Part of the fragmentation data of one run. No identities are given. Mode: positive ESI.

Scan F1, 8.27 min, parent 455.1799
# m/z | INTENSITY %
437.2216 | 100
133.0999 | 84
109.1002 | 68
411.2099 | 62
437.2643 | 62
121.1000 | 60
213.1246 | 51
419.2485 | 50
125.0945 | 49
201.1252 | 48

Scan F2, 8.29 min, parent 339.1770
# m/z | INTENSITY %
339.1809 | 100
197.0775 | 89
321.1846 | 12
293.1535 | 9
265.1571 | 9
321.1471 | 9
293.1862 | 8
279.1378 | 7
279.1737 | 6
303.1575 | 6

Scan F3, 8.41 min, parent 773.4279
# m/z | INTENSITY %
773.4310 | 100
215.1268 | 73
216.1300 | 33
557.7139 | 8
748.5255 | 7
121.1105 | 7
602.7597 | 7
443.9104 | 7
252.7653 | 6
89.0591 | 6

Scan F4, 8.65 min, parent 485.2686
# m/z | INTENSITY %
285.2405 | 100
485.2633 | 24
139.0145 | 19
213.0511 | 8
405.2370 | 5

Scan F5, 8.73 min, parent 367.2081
# m/z | INTENSITY %
367.2120 | 100
211.0928 | 99
349.2125 | 10
349.1753 | 10
267.1367 | 8
331.1851 | 6
307.1651 | 6
321.1821 | 5
321.2176 | 5
339.1928 | 4

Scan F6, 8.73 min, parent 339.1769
# m/z | INTENSITY %
339.1782 | 100
183.0618 | 84
321.1831 | 5
293.1871 | 3
98.9832 | 3
311.2000 | 3
279.1727 | 3

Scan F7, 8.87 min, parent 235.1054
# m/z | INTENSITY %
235.1050 | 100
151.0382 | 56
111.0529 | 22
152.0414 | 2

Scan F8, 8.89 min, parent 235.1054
# m/z | INTENSITY %
235.1049 | 100
151.0382 | 48
111.0529 | 18
152.0415 | 1

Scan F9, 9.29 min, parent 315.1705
# m/z | INTENSITY %
315.1697 | 100
170.0849 | 74
154.1078 | 41
171.0885 | 5
186.1641 | 4
155.1114 | 3
114.9607 | 2
153.1017 | 2

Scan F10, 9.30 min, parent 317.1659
# m/z | INTENSITY %
317.1640 | 100
172.0803 | 53
154.1076 | 35
170.0847 | 14
171.0882 | 5
156.1134 | 4
155.1111 | 3
186.1642 | 3
153.1018 | 2
183.0806 | 2

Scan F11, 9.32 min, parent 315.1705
# m/z | INTENSITY %
315.1689 | 100
170.0848 | 58
154.1077 | 33
186.1640 | 3
283.1120 | 3
114.9606 | 2
181.0858 | 2
153.1015 | 2

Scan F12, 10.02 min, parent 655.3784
# m/z | INTENSITY %
655.3754 | 100
575.4095 | 86
455.1627 | 53
576.4125 | 26
513.3730 | 13
456.1659 | 9
637.3649 | 7
367.1111 | 6
411.1365 | 4
557.3984 | 3

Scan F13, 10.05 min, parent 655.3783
# m/z | INTENSITY %
655.3755 | 100
575.4095 | 83
455.1628 | 51
576.4130 | 23
513.3727 | 11
637.3655 | 8
456.1661 | 8
367.1111 | 6
411.1365 | 4
323.0834 | 3

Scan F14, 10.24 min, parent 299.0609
# m/z | INTENSITY %
281.1878 | 100
253.1564 | 59
119.0210 | 54
109.0998 | 51
185.1318 | 45
239.1054 | 44
173.0943 | 44
253.1930 | 43
95.0849 | 42
97.0997 | 42

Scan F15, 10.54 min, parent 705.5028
# m/z | INTENSITY %
523.2969 | 100
443.3315 | 58
705.4986 | 56
323.0844 | 36
453.2161 | 21
579.3555 | 14
327.0742 | 12
184.0720 | 8
71.0849 | 5
354.2679 | 4

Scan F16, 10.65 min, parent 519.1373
# m/z | INTENSITY %
299.0596 | 100
167.0543 | 28
344.9733 | 24
149.0440 | 16
281.0495 | 11
359.0291 | 11
323.0862 | 9
239.0944 | 9
91.0572 | 8
415.0346 | 7

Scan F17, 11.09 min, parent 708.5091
# m/z | INTENSITY %
495.2629 | 100
551.3247 | 94
227.1995 | 40
607.3895 | 30
524.2990 | 8
439.2007 | 8
446.3457 | 8
80.0156 | 4
444.3304 | 4
136.8649 | 4

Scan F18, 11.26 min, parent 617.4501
# m/z | INTENSITY %
435.2454 | 100
617.4477 | 17
355.2795 | 17

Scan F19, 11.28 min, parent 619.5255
# m/z | INTENSITY %
323.2538 | 100
619.5243 | 42
324.2572 | 17
436.2486 | 7
334.2386 | 4
437.2514 | 4
435.2454 | 3

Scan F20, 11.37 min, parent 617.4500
# m/z | INTENSITY %
435.2455 | 100
617.4489 | 17
355.2797 | 16

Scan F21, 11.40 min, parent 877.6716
# m/z | INTENSITY %
877.6679 | 100
683.2805 | 1

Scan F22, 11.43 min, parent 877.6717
# m/z | INTENSITY %
877.6678 | 100
877.8138 | 3
877.8809 | 3

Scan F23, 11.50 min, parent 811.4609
# m/z | INTENSITY %
585.4446 | 100
583.2488 | 69
555.2177 | 69
811.4540 | 68
375.2473 | 36
325.2326 | 23
270.9844 | 17
301.2116 | 14
285.2411 | 10
329.0268 | 9

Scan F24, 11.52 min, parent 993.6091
# m/z | INTENSITY %
993.6058 | 100
535.3210 | 20
481.2728 | 18
681.3777 | 9
313.2347 | 8
735.4228 | 6
536.3298 | 5
682.3749 | 4
482.2769 | 4
201.1121 | 3

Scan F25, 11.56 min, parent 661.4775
# m/z | INTENSITY %
479.2717 | 100
661.4733 | 34
399.3057 | 27
279.0583 | 6

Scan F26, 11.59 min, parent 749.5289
# m/z | INTENSITY %
487.3578 | 100
567.3234 | 75
749.5258 | 69
367.1105 | 61
385.1766 | 38
387.1747 | 33
386.1792 | 26
549.3137 | 8
425.3230 | 8
323.0864 | 5

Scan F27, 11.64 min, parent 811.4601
# m/z | INTENSITY %
811.4540 | 100
555.2169 | 96
583.2487 | 87
585.4444 | 69
375.2480 | 19
270.9844 | 16
301.2108 | 15
325.2336 | 13
273.1796 | 10
285.2411 | 9

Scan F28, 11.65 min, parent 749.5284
# m/z | INTENSITY %
487.3569 | 100
567.3227 | 75
367.1103 | 56
749.5234 | 53
385.1748 | 9
549.3111 | 7
386.1824 | 7
425.3200 | 7
387.1744 | 5
323.0839 | 5

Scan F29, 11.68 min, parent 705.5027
# m/z | INTENSITY %
523.2972 | 100
443.3315 | 73
705.4966 | 45
323.0845 | 39
381.2961 | 5

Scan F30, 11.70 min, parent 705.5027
# m/z | INTENSITY %
523.2974 | 100
443.3321 | 58
705.4984 | 55
323.0849 | 39
453.2162 | 4

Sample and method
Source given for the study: environmental samples
Acquired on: LTQ Orbitrap Elite
Material: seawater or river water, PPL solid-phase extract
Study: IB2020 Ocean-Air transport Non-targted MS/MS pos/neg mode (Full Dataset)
